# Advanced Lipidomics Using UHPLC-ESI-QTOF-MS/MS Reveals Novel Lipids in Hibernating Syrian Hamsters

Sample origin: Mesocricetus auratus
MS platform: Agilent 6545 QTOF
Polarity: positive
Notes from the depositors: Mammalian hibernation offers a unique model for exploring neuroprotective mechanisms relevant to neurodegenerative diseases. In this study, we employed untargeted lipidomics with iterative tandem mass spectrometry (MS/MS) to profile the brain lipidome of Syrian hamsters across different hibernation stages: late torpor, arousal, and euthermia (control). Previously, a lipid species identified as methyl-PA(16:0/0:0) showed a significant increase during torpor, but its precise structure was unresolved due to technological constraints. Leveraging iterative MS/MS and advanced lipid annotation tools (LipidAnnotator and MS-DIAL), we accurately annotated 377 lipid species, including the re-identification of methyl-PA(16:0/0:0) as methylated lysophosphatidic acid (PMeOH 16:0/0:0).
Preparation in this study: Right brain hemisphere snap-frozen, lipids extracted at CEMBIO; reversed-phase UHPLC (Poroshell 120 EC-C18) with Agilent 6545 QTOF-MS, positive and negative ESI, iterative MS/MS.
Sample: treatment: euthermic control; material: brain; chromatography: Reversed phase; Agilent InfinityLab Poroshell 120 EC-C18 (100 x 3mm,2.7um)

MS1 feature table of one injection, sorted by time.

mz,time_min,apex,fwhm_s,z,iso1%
882.775,12.66,8.1e2,11,-,-
337.179,12.66,7.8e2,8,-,-
761.587,12.66,7.0e2,10,-,-
453.430,12.67,1.5e3,6,-,-
814.678,12.67,1.3e3,16,-,-
722.711,12.67,1.1e3,6,-,-
372.321,12.67,1.0e3,334,-,-
1018.819,12.67,9.4e2,8,-,-
765.674,12.67,8.9e2,21,-,-
152.107,12.67,7.5e2,14,-,-
683.630,12.69,3.7e3,6,1,49
647.558,12.69,1.9e3,7,1,50
642.602,12.69,1.8e3,6,1,50
405.368,12.69,1.2e3,346,-,-
663.533,12.69,8.2e2,6,-,-
934.879,12.71,6.8e3,10,1,69
870.722,12.71,2.0e3,17,-,-
1020.834,12.71,1.6e3,4,1,73
699.658,12.71,1.1e3,14,-,-
673.550,12.71,9.6e2,5,-,-
658.633,12.71,8.4e2,6,-,-
355.368,12.71,7.9e2,15,-,-
1276.352,12.72,5.8e3,4,-,-
1052.872,12.72,2.9e3,5,1,61
1026.856,12.72,2.5e3,5,1,63
994.819,12.72,2.1e3,5,1,70
1078.887,12.72,2.1e3,6,1,68
968.804,12.72,2.0e3,5,-,-
657.578,12.72,9.4e2,4,-,-
493.420,12.72,7.8e2,13,-,-
879.776,12.74,4.1e3,25,-,-
739.657,12.74,9.8e2,18,-,-
999.783,12.74,7.0e2,8,-,-
869.720,12.76,3.5e3,13,-,-
696.651,12.76,1.5e3,26,-,-
791.686,12.76,1.1e3,11,1,61
1480.019,12.76,1.1e3,6,-,-
1502.004,12.76,1.0e3,5,-,-
828.694,12.76,9.0e2,14,-,-
871.727,12.76,8.3e2,15,-,-
386.382,12.76,7.4e2,12,-,-
817.610,12.77,5.9e3,5,1,68
833.585,12.77,2.7e3,3,-,-
653.634,12.77,7.1e2,12,-,-
880.779,12.79,2.5e3,24,1,78
1013.797,12.79,2.4e3,13,1,76
1257.411,12.79,1.7e3,5,1,104
575.503,12.79,1.6e3,5,-,-
659.512,12.79,1.2e3,65,-,-
363.311,12.79,1.0e3,328,-,-
933.822,12.79,7.3e2,7,-,-
603.534,12.81,2.3e3,7,1,50
1451.991,12.81,2.3e3,4,1,81
1430.009,12.81,2.2e3,4,1,80
721.623,12.81,2.2e3,5,-,-
894.795,12.81,1.3e3,27,1,68
817.702,12.81,1.0e3,11,1,58
740.715,12.81,9.7e2,7,-,-
959.838,12.81,7.0e2,4,-,-
1478.006,12.82,1.6e3,5,1,89
1456.024,12.82,1.5e3,4,1,106
601.519,12.82,1.5e3,4,-,-
736.727,12.82,1.3e3,6,1,57
607.603,12.82,1.2e3,20,-,-
768.753,12.82,1.2e3,4,-,-
895.786,12.82,1.0e3,21,-,-
874.651,12.82,7.8e2,64,-,-
653.644,12.82,7.1e2,10,-,-
753.672,12.84,3.7e3,7,1,56
950.770,12.84,2.6e3,4,-,-
712.646,12.84,1.8e3,14,1,56
226.990,12.84,1.3e3,34,-,-
1078.820,12.84,8.6e2,8,1,83
409.372,12.84,8.2e2,173,-,-
192.138,12.84,6.9e2,12,-,-
1350.370,12.86,5.5e3,4,1,121
734.570,12.86,8.7e2,5,-,-
934.828,12.86,7.4e2,7,-,-
861.675,12.87,2.4e3,5,1,78
779.688,12.87,2.0e3,10,1,67
725.652,12.87,1.4e3,5,-,-
738.662,12.87,8.0e2,10,-,-
655.633,12.89,1.5e3,5,-,-
383.330,12.89,9.4e2,7,-,-
823.744,12.89,8.0e2,5,-,-
883.735,12.91,6.8e3,14,1,60
842.709,12.91,1.3e3,14,-,-
1331.430,12.91,1.3e3,4,1,126
157.140,12.91,1.3e3,365,-,-
853.762,12.91,8.5e2,19,-,-
427.389,12.91,7.1e2,23,-,-
805.702,12.92,3.7e3,7,1,48
520.333,12.92,1.8e3,427,-,-
843.711,12.92,1.1e3,16,-,-
847.663,12.92,1.0e3,14,1,56
987.796,12.92,8.2e2,7,-,-
867.773,12.92,7.7e2,19,-,-
893.792,12.94,2.0e3,26,-,-
767.689,12.94,1.9e3,25,-,-
764.677,12.94,1.3e3,10,-,-
